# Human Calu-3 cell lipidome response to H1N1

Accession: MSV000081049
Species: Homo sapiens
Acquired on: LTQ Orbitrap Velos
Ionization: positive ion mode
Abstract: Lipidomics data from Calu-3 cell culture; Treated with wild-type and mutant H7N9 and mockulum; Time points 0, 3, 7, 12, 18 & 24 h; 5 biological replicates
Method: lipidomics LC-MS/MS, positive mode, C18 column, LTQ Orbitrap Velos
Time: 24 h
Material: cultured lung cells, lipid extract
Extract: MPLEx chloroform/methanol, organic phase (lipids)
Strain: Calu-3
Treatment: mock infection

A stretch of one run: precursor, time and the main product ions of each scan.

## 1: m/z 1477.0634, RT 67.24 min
95.084 (7), 256.955 (12), 265.248 (6), 274.965 (100), 601.510 (39), 602.513 (33), 604.530 (7), 1191.305 (5), 1268.920 (10), 1297.571 (6)

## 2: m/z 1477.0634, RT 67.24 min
601.565 (44), 602.648 (24), 603.547 (7), 604.616 (7), 873.556 (12), 874.548 (11), 875.495 (100), 876.514 (89), 877.647 (20), 878.528 (8)

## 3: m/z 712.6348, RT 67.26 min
95.084 (22), 109.100 (19), 123.115 (8), 183.172 (13), 211.203 (13), 239.234 (5), 439.372 (50), 467.403 (100), 495.434 (82), 523.465 (21)

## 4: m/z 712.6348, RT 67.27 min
439.385 (41), 467.466 (100), 495.465 (78), 496.102 (3), 523.504 (26), 551.578 (5)

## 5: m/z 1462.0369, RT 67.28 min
589.622 (28), 601.680 (27), 857.672 (19), 860.688 (26), 861.587 (88), 873.489 (30), 875.655 (100), 887.499 (18), 1444.385 (32), 1446.466 (19)

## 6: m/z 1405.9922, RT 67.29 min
696.570 (43), 768.676 (31), 902.636 (52), 921.040 (30), 1018.685 (29), 1027.030 (45), 1338.150 (28), 1363.364 (53), 1377.183 (30), 1388.317 (100)

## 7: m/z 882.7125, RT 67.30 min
184.092 (100), 185.092 (23), 186.054 (10), 599.754 (11), 600.782 (10), 741.787 (20), 823.854 (20), 827.409 (12), 864.877 (30), 865.744 (13)

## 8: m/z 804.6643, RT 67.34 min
183.980 (100), 185.097 (32), 186.126 (5), 539.930 (4), 745.606 (4), 787.629 (4)

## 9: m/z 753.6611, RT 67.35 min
361.275 (29), 364.294 (27), 365.253 (25), 390.354 (19), 392.281 (100), 393.269 (80), 655.572 (19), 735.662 (41), 736.623 (20), 753.655 (58)

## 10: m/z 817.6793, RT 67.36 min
184.038 (100), 185.104 (11), 632.671 (4), 671.612 (4), 676.801 (8), 693.778 (7), 758.696 (5), 799.065 (4), 799.939 (7), 800.903 (4)

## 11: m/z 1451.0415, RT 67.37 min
95.085 (8), 256.954 (9), 274.965 (100), 575.493 (17), 576.499 (28), 601.509 (21), 602.518 (19), 603.526 (7), 1185.209 (6), 1298.609 (20)

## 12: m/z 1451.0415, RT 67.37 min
575.524 (38), 576.617 (40), 601.672 (29), 602.445 (29), 848.604 (26), 849.493 (88), 850.490 (67), 875.585 (100), 876.530 (81), 877.541 (21)

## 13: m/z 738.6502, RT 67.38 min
95.084 (38), 109.100 (24), 155.141 (21), 439.372 (100), 465.388 (56), 467.403 (65), 493.418 (91), 521.449 (57), 549.480 (91), 577.511 (20)

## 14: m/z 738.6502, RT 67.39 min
498.704 (30), 549.552 (49), 575.475 (26), 628.731 (36), 641.549 (24), 646.883 (22), 680.832 (52), 719.823 (100), 720.726 (61), 721.715 (27)

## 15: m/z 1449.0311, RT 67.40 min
575.504 (28), 602.705 (30), 848.470 (27), 849.382 (76), 850.296 (34), 873.355 (41), 875.680 (100), 876.604 (41), 899.689 (31), 1389.332 (41)

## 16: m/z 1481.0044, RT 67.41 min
95.084 (15), 109.100 (9), 121.100 (10), 135.115 (9), 176.990 (12), 256.955 (17), 265.249 (8), 274.965 (100), 603.525 (13), 604.530 (11)

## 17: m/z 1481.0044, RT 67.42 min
603.603 (35), 604.574 (13), 859.527 (5), 875.597 (4), 876.731 (11), 877.577 (100), 878.551 (38), 879.534 (6)

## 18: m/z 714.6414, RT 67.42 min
439.371 (39), 440.375 (100), 441.378 (96), 468.406 (54), 469.408 (61), 496.436 (24), 497.439 (29), 524.468 (27), 525.471 (52), 553.502 (39)

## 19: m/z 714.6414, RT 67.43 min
439.487 (45), 440.393 (100), 441.414 (88), 468.441 (66), 469.445 (62), 496.530 (26), 524.593 (35), 525.508 (86), 553.507 (63), 696.695 (31)

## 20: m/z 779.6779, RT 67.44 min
91.105 (6), 184.071 (100), 185.074 (33), 186.075 (19), 220.035 (5), 381.306 (6), 608.715 (6), 647.490 (7), 688.972 (5), 697.918 (6)

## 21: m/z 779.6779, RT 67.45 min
252.093 (61), 328.178 (55), 375.361 (54), 487.451 (77), 526.510 (51), 553.632 (100), 558.259 (83), 635.745 (92), 756.656 (42), 761.862 (87)

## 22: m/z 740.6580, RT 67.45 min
440.376 (97), 441.378 (81), 466.391 (58), 467.395 (73), 468.406 (49), 494.423 (40), 495.425 (53), 550.483 (49), 551.486 (100), 579.517 (65)

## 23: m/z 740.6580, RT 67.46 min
439.421 (48), 440.434 (100), 441.433 (77), 466.460 (55), 467.480 (66), 495.503 (48), 550.546 (62), 551.554 (92), 579.581 (67), 723.672 (45)

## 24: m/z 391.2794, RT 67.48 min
133.105 (7), 195.068 (8), 229.818 (11), 279.138 (10), 293.192 (7), 294.354 (100), 325.118 (12), 335.291 (26), 374.263 (11), 375.326 (13)

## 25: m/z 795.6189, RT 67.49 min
197.049 (100), 585.563 (19), 599.667 (21), 611.605 (22), 645.588 (14), 713.700 (15), 736.647 (18), 763.609 (43), 764.739 (14), 777.615 (29)

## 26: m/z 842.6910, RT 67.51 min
184.045 (100), 475.436 (3), 494.413 (8), 574.552 (5), 585.191 (3), 783.627 (5), 815.789 (4), 821.032 (4), 825.277 (7), 833.205 (7)

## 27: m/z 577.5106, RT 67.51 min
95.084 (84), 97.100 (40), 109.100 (59), 111.115 (17), 121.100 (31), 123.115 (29), 135.115 (31), 149.130 (15), 265.249 (27), 577.511 (100)

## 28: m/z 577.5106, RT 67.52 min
135.101 (10), 137.114 (6), 165.117 (6), 221.268 (6), 239.200 (46), 247.249 (21), 265.239 (100), 313.335 (18), 321.313 (29), 503.596 (11)

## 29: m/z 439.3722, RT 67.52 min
95.084 (35), 97.100 (9), 109.100 (39), 123.115 (12), 127.110 (49), 137.131 (9), 155.141 (8), 239.233 (11), 383.135 (7), 439.372 (100)

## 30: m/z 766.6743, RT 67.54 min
95.084 (100), 96.088 (27), 97.100 (39), 109.100 (57), 121.100 (52), 135.115 (49), 155.141 (23), 184.071 (94), 466.390 (35), 467.394 (35)
